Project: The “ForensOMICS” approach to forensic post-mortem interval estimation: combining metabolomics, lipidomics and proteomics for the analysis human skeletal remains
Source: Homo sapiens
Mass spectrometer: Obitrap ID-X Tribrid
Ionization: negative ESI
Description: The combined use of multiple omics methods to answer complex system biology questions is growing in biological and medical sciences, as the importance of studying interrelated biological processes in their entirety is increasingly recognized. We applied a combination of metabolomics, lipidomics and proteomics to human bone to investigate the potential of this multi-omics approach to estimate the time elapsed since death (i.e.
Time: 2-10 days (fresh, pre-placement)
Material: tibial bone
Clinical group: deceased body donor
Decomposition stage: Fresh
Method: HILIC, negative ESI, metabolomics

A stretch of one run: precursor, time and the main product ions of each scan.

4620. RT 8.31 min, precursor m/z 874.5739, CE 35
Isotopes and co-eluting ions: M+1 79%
```text
111.0310 [0.351]
112.9849 [1.000]
115.9565 [0.382]
230.8895 [0.543]
278.1033 [0.445]
439.5328 [0.476]
814.6432 [0.597]
```

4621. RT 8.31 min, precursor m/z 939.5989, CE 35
```text
101.9912 [0.205]
112.9849 [1.000]
244.9399 [0.408]
255.2315 [0.755]
284.3264 [0.379]
376.0691 [0.402]
509.6728 [0.438]
550.0278 [0.416]
556.1749 [0.414]
743.6049 [0.978]
795.6400 [0.559]
823.7288 [0.414]
893.6210 [0.625]
896.2211 [0.397]
932.7504 [0.448]
```

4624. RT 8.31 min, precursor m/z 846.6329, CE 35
```text
97.0102 [0.036]
107.8799 [0.045]
117.0821 [0.052]
157.8173 [0.063]
158.9745 [0.061]
236.1972 [0.073]
245.1715 [0.071]
292.7217 [0.071]
726.3359 [0.077]
796.6384 [1.000]
```

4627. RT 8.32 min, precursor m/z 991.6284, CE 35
```text
112.9849 [0.444]
113.0607 [0.109]
113.9053 [0.095]
115.0100 [0.087]
174.1264 [0.129]
255.2310 [0.149]
281.2469 [1.000]
293.2104 [0.204]
295.2269 [0.242]
297.2433 [0.177]
340.3919 [0.154]
347.2091 [0.142]
352.3417 [0.165]
473.3000 [0.165]
486.4224 [0.170]
795.6370 [0.397]
972.0721 [0.179]
```

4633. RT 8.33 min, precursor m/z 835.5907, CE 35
```text
97.0653 [0.034]
123.0809 [0.026]
125.0965 [0.563]
187.0966 [0.160]
243.1224 [0.052]
261.1331 [0.108]
281.2472 [0.648]
525.3776 [0.499]
699.5579 [0.045]
789.6216 [1.000]
```

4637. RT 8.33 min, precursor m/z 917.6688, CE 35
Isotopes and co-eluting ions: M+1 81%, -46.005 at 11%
```text
96.8850 [0.241]
108.1426 [0.257]
115.0757 [1.000]
118.0766 [0.301]
154.0748 [0.356]
171.0158 [0.379]
234.2940 [0.493]
235.7312 [0.405]
240.7959 [0.378]
252.0423 [0.403]
253.2152 [0.568]
253.8616 [0.388]
255.2311 [0.848]
281.2467 [0.738]
282.2502 [0.531]
430.2901 [0.520]
456.4473 [0.562]
565.3412 [0.498]
578.4450 [0.515]
609.7424 [0.501]
746.4502 [0.487]
```

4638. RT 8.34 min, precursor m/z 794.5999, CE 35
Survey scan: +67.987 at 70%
```text
93.9993 [0.061]
103.0226 [0.060]
113.1062 [0.057]
143.0016 [0.076]
168.0422 [0.156]
183.1931 [0.085]
268.0438 [0.091]
482.5885 [0.117]
501.1021 [0.100]
505.6558 [0.102]
507.4188 [0.099]
568.9326 [0.110]
744.6077 [1.000]
```

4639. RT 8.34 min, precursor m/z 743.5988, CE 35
```text
90.0048 [0.247]
110.1293 [0.348]
157.8854 [0.429]
193.1970 [0.413]
382.9275 [0.530]
388.1435 [0.565]
471.5341 [0.450]
533.4734 [0.528]
697.3831 [1.000]
743.6029 [0.913]
```

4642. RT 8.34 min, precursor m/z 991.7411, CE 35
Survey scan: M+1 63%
```text
112.9849 [0.834]
122.0629 [0.081]
123.9151 [0.082]
124.1460 [0.079]
126.8353 [0.076]
201.2108 [0.120]
233.9019 [0.121]
281.2470 [1.000]
293.2104 [0.269]
295.2262 [0.191]
361.0302 [0.107]
450.8601 [0.112]
789.9022 [0.132]
795.6353 [0.699]
926.2117 [0.124]
```

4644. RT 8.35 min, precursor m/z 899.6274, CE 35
```text
104.9205 [0.036]
112.9849 [0.274]
116.0260 [0.040]
123.0806 [0.045]
125.0964 [0.230]
127.0971 [0.043]
187.0968 [0.062]
218.8999 [0.067]
243.1224 [0.079]
255.2312 [0.151]
281.2473 [0.241]
309.9835 [0.068]
353.1221 [0.064]
418.8141 [0.065]
499.3606 [0.073]
618.0540 [0.076]
712.0319 [0.078]
831.5928 [1.000]
```

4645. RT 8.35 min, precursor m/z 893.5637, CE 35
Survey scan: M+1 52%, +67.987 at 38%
```text
168.8423 [0.034]
178.1250 [0.035]
195.0343 [0.043]
215.9522 [0.039]
243.0534 [0.070]
253.0377 [0.045]
255.2308 [0.066]
271.0484 [0.240]
275.0898 [0.042]
326.6823 [0.037]
355.3320 [0.043]
409.3311 [0.042]
465.2879 [0.058]
489.2881 [0.047]
491.3043 [0.054]
517.3392 [0.044]
523.8973 [0.046]
583.3134 [0.192]
609.3295 [0.207]
662.5149 [0.039]
760.2448 [0.042]
893.5630 [1.000]
```

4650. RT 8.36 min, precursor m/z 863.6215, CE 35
```text
99.0163 [0.077]
121.0977 [0.102]
202.0557 [0.106]
223.9712 [0.111]
281.2477 [0.138]
317.2900 [0.137]
472.4103 [0.135]
580.8840 [0.144]
622.2078 [0.136]
701.8735 [0.135]
731.7531 [0.175]
819.5824 [1.000]
```

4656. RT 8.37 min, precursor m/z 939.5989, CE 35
```text
106.0570 [0.241]
112.9851 [0.718]
122.0856 [0.242]
227.2005 [0.437]
253.2161 [0.547]
255.2313 [0.702]
281.2468 [0.871]
332.6629 [0.389]
343.2823 [0.358]
401.9897 [0.380]
470.4968 [0.392]
666.1295 [0.399]
761.4184 [0.625]
795.6367 [1.000]
```

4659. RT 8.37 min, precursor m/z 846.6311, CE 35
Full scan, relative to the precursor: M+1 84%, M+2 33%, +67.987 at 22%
```text
115.9461 [0.029]
117.9834 [0.049]
142.1162 [0.041]
168.0422 [0.140]
172.7951 [0.039]
579.5696 [0.052]
796.6396 [1.000]
846.6234 [0.056]
```

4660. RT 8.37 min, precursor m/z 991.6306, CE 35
```text
112.9849 [0.600]
114.1322 [0.100]
189.9001 [0.124]
191.1871 [0.100]
219.9767 [0.114]
281.2474 [1.000]
293.2108 [0.216]
295.2261 [0.364]
297.2419 [0.166]
306.0276 [0.117]
361.2526 [0.142]
410.4687 [0.129]
795.6349 [0.401]
```

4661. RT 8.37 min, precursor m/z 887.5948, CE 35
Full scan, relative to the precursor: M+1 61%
```text
93.1290 [0.254]
96.9595 [1.000]
119.9304 [0.330]
168.9857 [0.413]
245.7190 [0.444]
256.9693 [0.492]
281.2466 [0.695]
387.2870 [0.510]
541.5924 [0.461]
703.5397 [0.523]
841.6497 [0.607]
```

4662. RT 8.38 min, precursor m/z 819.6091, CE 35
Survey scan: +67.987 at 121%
```text
134.9694 [0.036]
152.8256 [0.037]
168.0420 [0.147]
287.1348 [0.044]
297.1708 [0.039]
326.1309 [0.046]
338.8969 [0.051]
448.5147 [0.053]
468.6860 [0.055]
748.4921 [0.051]
769.6198 [1.000]
```

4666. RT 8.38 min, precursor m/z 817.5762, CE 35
```text
95.9407 [0.280]
99.0204 [0.374]
129.0933 [0.490]
257.8898 [0.588]
281.2477 [0.758]
282.2498 [1.000]
363.6696 [0.638]
364.8298 [0.609]
464.5625 [0.680]
552.3964 [0.657]
702.3282 [0.724]
```

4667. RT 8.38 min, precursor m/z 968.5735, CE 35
```text
101.9829 [0.488]
112.9847 [0.692]
220.9679 [0.955]
351.0183 [1.000]
434.3703 [0.975]
436.9241 [0.956]
438.8566 [0.885]
549.5494 [0.968]
```

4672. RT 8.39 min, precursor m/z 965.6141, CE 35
```text
112.9849 [0.822]
117.0507 [0.117]
189.1801 [0.193]
237.1305 [0.168]
253.2161 [0.391]
255.2317 [1.000]
279.2317 [0.209]
281.2470 [0.760]
293.2100 [0.273]
295.2257 [0.503]
297.2416 [0.220]
526.9363 [0.206]
712.6274 [0.188]
759.2933 [0.209]
769.6214 [0.455]
848.7846 [0.187]
938.8395 [0.192]
```

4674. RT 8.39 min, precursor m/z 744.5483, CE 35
```text
92.8591 [0.056]
97.9797 [0.067]
133.0662 [0.081]
252.7703 [0.102]
281.2472 [1.000]
283.2629 [0.341]
331.3463 [0.112]
399.0842 [0.110]
566.3523 [0.120]
744.5526 [0.672]
```

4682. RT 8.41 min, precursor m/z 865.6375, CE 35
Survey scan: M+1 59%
```text
281.2473 [0.217]
291.7825 [0.149]
294.1950 [0.164]
500.7830 [0.172]
568.8470 [0.163]
681.9263 [0.179]
687.4802 [0.190]
756.6253 [0.197]
819.5822 [1.000]
862.9662 [0.213]
```

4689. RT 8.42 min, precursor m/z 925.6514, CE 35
```text
112.9849 [0.429]
125.0963 [0.353]
126.1210 [0.119]
126.8644 [0.098]
158.8841 [0.122]
268.1805 [0.148]
281.2469 [0.486]
292.7521 [0.189]
366.7953 [0.156]
525.3764 [0.208]
698.1742 [0.168]
747.5430 [0.184]
789.6239 [0.199]
857.6082 [1.000]
```

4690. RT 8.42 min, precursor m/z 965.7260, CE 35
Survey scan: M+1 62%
```text
112.9849 [0.833]
112.9887 [0.138]
177.0713 [0.157]
197.9916 [0.149]
209.1170 [0.280]
253.2162 [0.392]
255.2314 [1.000]
281.2474 [0.924]
291.1951 [0.172]
293.2107 [0.442]
295.2259 [0.469]
297.2415 [0.367]
769.6192 [0.427]
937.3176 [0.210]
```

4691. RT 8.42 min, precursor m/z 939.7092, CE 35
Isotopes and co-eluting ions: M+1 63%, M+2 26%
```text
96.8795 [0.158]
112.0825 [0.179]
118.1227 [0.192]
133.0637 [0.223]
169.1826 [0.294]
204.9090 [0.309]
227.2006 [0.498]
253.2162 [0.573]
255.2315 [1.000]
281.2484 [0.457]
335.9832 [0.321]
451.7771 [0.333]
645.0188 [0.333]
702.2609 [0.348]
761.4223 [0.507]
827.4199 [0.386]
893.6219 [0.622]
939.7119 [0.460]
```

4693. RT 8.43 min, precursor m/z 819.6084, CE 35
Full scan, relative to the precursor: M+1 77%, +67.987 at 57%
```text
88.0457 [0.038]
88.0660 [0.029]
110.1396 [0.045]
142.0587 [0.050]
168.0419 [0.144]
198.9916 [0.056]
254.0941 [0.062]
308.9222 [0.077]
330.0879 [0.079]
607.6028 [0.073]
693.2002 [0.071]
769.6199 [1.000]
```

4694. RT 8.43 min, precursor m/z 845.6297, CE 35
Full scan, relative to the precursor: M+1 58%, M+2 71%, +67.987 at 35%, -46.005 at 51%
```text
106.1361 [0.109]
125.8455 [0.130]
131.0389 [0.132]
147.1115 [0.150]
168.0423 [0.189]
168.2193 [0.180]
188.9052 [0.152]
226.0865 [0.157]
285.0764 [0.179]
297.7021 [0.181]
439.2954 [0.196]
544.3989 [0.217]
796.6392 [1.000]
```

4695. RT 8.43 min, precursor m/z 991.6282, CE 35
```text
112.9851 [0.278]
114.9349 [0.086]
157.9355 [0.090]
163.1116 [0.141]
281.2469 [1.000]
285.0383 [0.110]
295.2256 [0.217]
297.2418 [0.201]
359.4223 [0.116]
408.1320 [0.129]
440.8846 [0.134]
447.9081 [0.114]
585.8595 [0.118]
795.6370 [0.250]
873.6218 [0.127]
916.7354 [0.117]
```

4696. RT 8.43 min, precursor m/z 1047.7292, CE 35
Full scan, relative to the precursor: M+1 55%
```text
102.0628 [0.417]
137.0216 [0.511]
143.0091 [0.557]
194.1067 [0.653]
210.1384 [0.596]
210.2207 [0.667]
246.7337 [0.646]
281.2474 [0.678]
421.3655 [0.755]
538.3188 [1.000]
606.5850 [0.771]
```

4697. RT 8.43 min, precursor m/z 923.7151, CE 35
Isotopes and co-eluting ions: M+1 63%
```text
100.9331 [0.099]
112.9848 [1.000]
130.1640 [0.100]
133.1324 [0.103]
143.9964 [0.099]
168.0429 [0.117]
187.0247 [0.128]
196.8510 [0.124]
280.8719 [0.160]
281.2475 [0.160]
710.9080 [0.183]
795.6359 [0.686]
```

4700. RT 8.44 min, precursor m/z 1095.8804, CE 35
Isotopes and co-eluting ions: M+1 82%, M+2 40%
```text
125.0965 [0.695]
156.8138 [0.232]
187.0963 [0.354]
189.0420 [0.240]
196.9972 [0.260]
203.8165 [0.250]
231.7830 [0.282]
255.2319 [0.511]
266.1102 [0.239]
356.3980 [0.276]
381.7591 [0.324]
499.3640 [0.551]
537.0587 [0.287]
652.7673 [0.338]
763.6062 [0.561]
764.6059 [0.475]
765.1591 [0.340]
765.6083 [1.000]
887.2274 [0.302]
893.5646 [0.936]
899.5789 [0.331]
906.8342 [0.290]
```

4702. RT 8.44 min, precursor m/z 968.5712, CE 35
```text
107.9165 [0.231]
108.1408 [0.201]
112.9849 [0.318]
116.9411 [0.246]
121.0073 [0.250]
124.8383 [0.222]
171.1386 [0.280]
240.1811 [0.350]
281.2470 [0.567]
293.3569 [0.365]
329.2196 [0.352]
496.7703 [0.354]
614.6299 [0.358]
832.5981 [1.000]
```

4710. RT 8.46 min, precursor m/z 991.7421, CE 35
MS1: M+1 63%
```text
112.9850 [0.556]
128.9832 [0.093]
148.1721 [0.089]
156.8882 [0.100]
220.2325 [0.108]
244.1858 [0.115]
279.2327 [0.133]
281.2472 [1.000]
293.2112 [0.126]
295.2269 [0.164]
297.2421 [0.324]
341.0516 [0.155]
405.9915 [0.145]
467.3520 [0.123]
549.7912 [0.121]
897.2308 [0.128]
923.6865 [0.151]
```

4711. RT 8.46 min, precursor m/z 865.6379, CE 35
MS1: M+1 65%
```text
97.8841 [0.056]
99.0634 [0.065]
107.8667 [0.057]
138.8647 [0.072]
177.8000 [0.110]
184.1035 [0.095]
281.2910 [0.098]
284.3245 [0.100]
301.3175 [0.092]
476.3633 [0.104]
687.4824 [0.123]
778.6400 [0.111]
819.5817 [1.000]
822.0414 [0.118]
```

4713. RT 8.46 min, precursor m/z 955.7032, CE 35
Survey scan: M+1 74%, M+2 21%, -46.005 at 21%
```text
96.0533 [0.357]
101.0550 [0.367]
102.9224 [0.330]
106.8479 [0.430]
138.1238 [0.473]
169.7886 [0.571]
211.1870 [0.530]
224.9735 [0.503]
255.2316 [1.000]
297.8154 [0.702]
377.2537 [0.582]
404.7159 [0.597]
642.9351 [0.681]
672.4758 [0.689]
779.5403 [0.816]
782.9489 [0.603]
786.1364 [0.607]
911.6602 [0.775]
```

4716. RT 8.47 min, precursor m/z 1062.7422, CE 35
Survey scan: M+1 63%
```text
106.0398 [0.354]
208.9239 [0.472]
220.1446 [0.463]
281.2476 [0.720]
764.6086 [1.000]
```

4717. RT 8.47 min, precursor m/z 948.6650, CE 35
```text
125.0960 [0.158]
184.1509 [0.192]
187.0968 [0.228]
202.8272 [0.208]
255.2319 [0.492]
281.2478 [0.365]
485.8316 [0.214]
499.3612 [0.276]
737.6807 [0.212]
763.6073 [1.000]
```

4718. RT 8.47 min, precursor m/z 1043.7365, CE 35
```text
112.9845 [0.688]
116.9413 [0.523]
178.1956 [0.735]
203.1416 [0.894]
468.5042 [0.834]
512.2179 [0.993]
549.6072 [0.994]
636.0066 [0.982]
860.5018 [0.962]
928.1130 [1.000]
973.7365 [0.810]
1016.0599 [0.773]
```

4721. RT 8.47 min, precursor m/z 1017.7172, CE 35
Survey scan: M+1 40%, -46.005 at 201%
```text
112.9851 [1.000]
125.0965 [0.383]
129.0921 [0.345]
131.8417 [0.381]
150.8945 [0.368]
161.9693 [0.363]
216.0751 [0.411]
217.2300 [0.421]
255.9129 [0.425]
281.2478 [0.595]
316.1013 [0.486]
348.8214 [0.498]
428.8247 [0.428]
729.3284 [0.404]
759.5696 [0.448]
795.4130 [0.484]
867.4385 [0.556]
972.9195 [0.597]
```

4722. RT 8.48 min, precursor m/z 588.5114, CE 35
```text
74.8979 [0.768]
84.0375 [0.751]
115.0634 [0.977]
126.9396 [0.787]
478.8269 [1.000]
```

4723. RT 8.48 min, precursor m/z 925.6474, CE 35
```text
101.0995 [0.028]
103.9758 [0.029]
104.0470 [0.027]
112.9849 [0.248]
125.0964 [0.213]
187.0966 [0.109]
243.1214 [0.080]
261.1331 [0.066]
281.2471 [0.508]
329.9468 [0.060]
371.4062 [0.046]
481.9877 [0.059]
525.3801 [0.144]
547.3589 [0.111]
549.2028 [0.055]
789.6232 [0.106]
835.0643 [0.053]
857.6091 [1.000]
```

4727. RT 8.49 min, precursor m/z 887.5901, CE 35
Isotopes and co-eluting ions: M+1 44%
```text
96.9594 [1.000]
96.9624 [0.171]
96.9691 [0.160]
101.9519 [0.130]
107.8845 [0.144]
180.9795 [0.188]
281.2476 [0.327]
317.3956 [0.199]
541.5714 [0.219]
841.6503 [0.459]
```

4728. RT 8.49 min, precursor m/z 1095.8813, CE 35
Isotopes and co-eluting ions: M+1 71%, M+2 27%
```text
124.0044 [0.360]
162.1319 [0.470]
166.9362 [0.460]
174.9551 [0.673]
192.9839 [0.459]
255.2305 [0.588]
257.2190 [0.445]
331.2639 [0.563]
405.0979 [0.570]
419.2060 [0.535]
445.9662 [0.549]
493.2999 [0.485]
493.3523 [0.717]
506.1399 [0.493]
763.6064 [0.696]
764.6115 [0.691]
765.6151 [1.000]
961.5497 [0.542]
1079.5485 [0.550]
```

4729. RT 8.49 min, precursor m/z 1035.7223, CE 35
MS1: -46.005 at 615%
```text
112.9851 [0.510]
161.9247 [0.218]
185.0124 [0.303]
312.1691 [0.272]
351.1775 [0.321]
467.1077 [0.277]
520.5879 [0.354]
521.6296 [0.334]
865.6812 [0.326]
989.7322 [1.000]
```

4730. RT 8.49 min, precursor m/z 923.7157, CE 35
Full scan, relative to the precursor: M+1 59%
```text
99.0608 [0.196]
108.0352 [0.195]
112.9849 [1.000]
140.1699 [0.259]
153.1628 [0.274]
204.7993 [0.297]
255.2312 [0.467]
281.2479 [0.743]
344.1894 [0.348]
489.3951 [0.418]
589.0403 [0.381]
795.6378 [0.497]
```

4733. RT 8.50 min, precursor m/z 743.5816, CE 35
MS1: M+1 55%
```text
105.1037 [0.172]
115.1408 [0.139]
115.8673 [0.149]
144.8212 [0.171]
172.0193 [0.164]
276.7562 [0.200]
294.2166 [0.205]
295.2329 [0.203]
379.3243 [0.213]
697.3825 [1.000]
710.3240 [0.237]
```

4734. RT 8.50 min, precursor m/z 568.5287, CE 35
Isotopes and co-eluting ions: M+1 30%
```text
91.0920 [0.968]
104.1379 [0.753]
115.0247 [0.820]
119.8382 [0.902]
178.1035 [0.805]
193.9107 [0.966]
252.3133 [0.944]
260.8777 [1.000]
```

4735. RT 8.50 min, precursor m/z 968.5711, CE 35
```text
115.0757 [0.464]
115.9130 [0.477]
161.8135 [0.639]
454.9289 [1.000]
529.3199 [0.710]
635.1763 [0.780]
823.3826 [0.755]
957.5983 [0.770]
```

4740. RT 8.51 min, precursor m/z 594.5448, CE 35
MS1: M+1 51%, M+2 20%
```text
148.0397 [0.844]
183.8394 [0.963]
256.9291 [1.000]
484.5246 [0.994]
```

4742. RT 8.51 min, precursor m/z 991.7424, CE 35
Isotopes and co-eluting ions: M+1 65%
```text
112.9849 [0.740]
128.0729 [0.083]
129.1115 [0.102]
137.9998 [0.091]
138.1473 [0.102]
141.8688 [0.101]
147.8677 [0.114]
209.1173 [0.157]
226.9628 [0.140]
247.0447 [0.146]
279.2312 [0.237]
281.2473 [1.000]
293.2114 [0.119]
295.2263 [0.257]
297.2417 [0.324]
322.7712 [0.146]
344.8202 [0.132]
533.9337 [0.126]
791.2134 [0.145]
```

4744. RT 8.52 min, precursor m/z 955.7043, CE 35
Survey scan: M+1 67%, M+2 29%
```text
102.1188 [0.378]
113.1134 [0.323]
159.0765 [0.481]
160.0343 [0.481]
166.0371 [0.494]
181.9157 [0.551]
255.2328 [0.535]
281.2471 [0.813]
299.0872 [0.615]
675.0685 [0.603]
692.0321 [0.701]
701.8221 [0.563]
911.6497 [1.000]
```

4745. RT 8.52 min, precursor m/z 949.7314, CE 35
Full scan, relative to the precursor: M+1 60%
```text
96.1261 [0.255]
100.9330 [0.459]
101.9924 [0.250]
255.2318 [1.000]
281.2481 [0.829]
293.2121 [0.480]
376.4016 [0.479]
487.9735 [0.547]
501.9055 [0.435]
539.6873 [0.477]
615.4348 [0.602]
709.6426 [0.475]
864.4489 [0.484]
```

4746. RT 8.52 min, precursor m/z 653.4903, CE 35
```text
111.9497 [0.797]
154.8279 [0.803]
299.0729 [0.781]
411.3733 [0.854]
475.4775 [1.000]
590.5850 [0.863]
```

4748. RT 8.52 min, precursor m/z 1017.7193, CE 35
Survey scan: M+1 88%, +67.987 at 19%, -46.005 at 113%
```text
109.1355 [0.096]
112.9849 [1.000]
117.9787 [0.107]
131.9984 [0.126]
163.0952 [0.145]
192.0087 [0.152]
267.2970 [0.199]
308.8852 [0.174]
314.2381 [0.257]
555.0690 [0.183]
786.2197 [0.203]
```

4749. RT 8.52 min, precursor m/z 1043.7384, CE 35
```text
112.9848 [1.000]
224.1941 [0.556]
312.2817 [0.499]
428.8587 [0.640]
499.3107 [0.615]
501.4258 [0.694]
553.6102 [0.638]
653.0609 [0.562]
752.8438 [0.833]
996.1940 [0.754]
```

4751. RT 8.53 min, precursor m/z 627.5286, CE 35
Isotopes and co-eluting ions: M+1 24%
```text
88.0649 [0.121]
94.3748 [0.123]
122.1992 [0.121]
145.6075 [0.130]
147.2853 [0.116]
147.2951 [0.194]
147.3048 [0.244]
147.3146 [0.516]
147.3236 [0.227]
147.3334 [0.188]
147.3409 [0.146]
149.7832 [0.120]
150.5457 [0.123]
153.1333 [0.116]
155.2679 [0.126]
173.4070 [1.000]
219.5576 [0.127]
365.4848 [0.124]
```

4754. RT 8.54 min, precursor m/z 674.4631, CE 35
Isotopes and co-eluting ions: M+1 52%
```text
85.8942 [0.060]
171.9009 [0.056]
261.1307 [0.143]
558.4092 [1.000]
558.4531 [0.079]
583.1658 [0.067]
674.4623 [0.492]
```

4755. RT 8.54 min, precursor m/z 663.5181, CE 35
```text
90.0904 [0.835]
122.9937 [0.898]
347.2356 [0.972]
349.3975 [0.748]
362.9310 [0.761]
488.6955 [1.000]
638.4948 [0.809]
```

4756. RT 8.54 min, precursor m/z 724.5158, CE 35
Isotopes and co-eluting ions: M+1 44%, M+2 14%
```text
92.9291 [0.108]
100.9337 [0.970]
115.9207 [0.367]
158.9758 [1.000]
293.9350 [0.108]
328.2569 [0.098]
334.7297 [0.099]
361.0559 [0.095]
587.0079 [0.130]
612.7602 [0.098]
```

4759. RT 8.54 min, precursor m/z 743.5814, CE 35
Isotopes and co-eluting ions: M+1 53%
```text
88.9653 [0.143]
102.9774 [0.165]
109.0156 [0.187]
127.8574 [0.228]
140.8586 [0.232]
151.1093 [0.245]
156.1529 [0.312]
174.0936 [0.231]
290.7784 [0.327]
565.2836 [0.621]
584.4694 [0.314]
697.3798 [1.000]
701.4641 [0.323]
```

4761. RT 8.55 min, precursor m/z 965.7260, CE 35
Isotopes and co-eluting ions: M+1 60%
```text
112.9849 [0.073]
155.1071 [0.205]
175.2157 [0.083]
209.1170 [0.201]
238.0862 [0.084]
253.2156 [0.564]
255.2314 [0.605]
260.1273 [0.087]
279.2309 [0.302]
281.2471 [1.000]
297.2424 [0.221]
365.9973 [0.087]
474.3018 [0.092]
552.2370 [0.113]
656.4614 [0.110]
663.7108 [0.109]
691.7099 [0.111]
```

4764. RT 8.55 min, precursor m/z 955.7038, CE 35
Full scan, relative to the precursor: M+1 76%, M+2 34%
```text
102.1121 [0.277]
109.8927 [0.276]
119.0608 [0.413]
127.9149 [0.312]
131.0748 [0.382]
131.8343 [0.303]
133.8724 [0.299]
150.0233 [0.324]
160.0341 [0.396]
207.8268 [0.376]
207.9448 [0.416]
255.2312 [0.753]
281.2467 [0.889]
296.9232 [0.571]
475.0336 [0.555]
706.2263 [0.517]
779.5405 [0.907]
791.6819 [0.577]
911.6536 [1.000]
```

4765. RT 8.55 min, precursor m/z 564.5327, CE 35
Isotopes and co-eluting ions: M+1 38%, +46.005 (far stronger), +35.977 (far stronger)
```text
74.0278 [0.161]
194.9868 [0.216]
308.2946 [0.573]
345.3931 [0.172]
564.5341 [1.000]
```
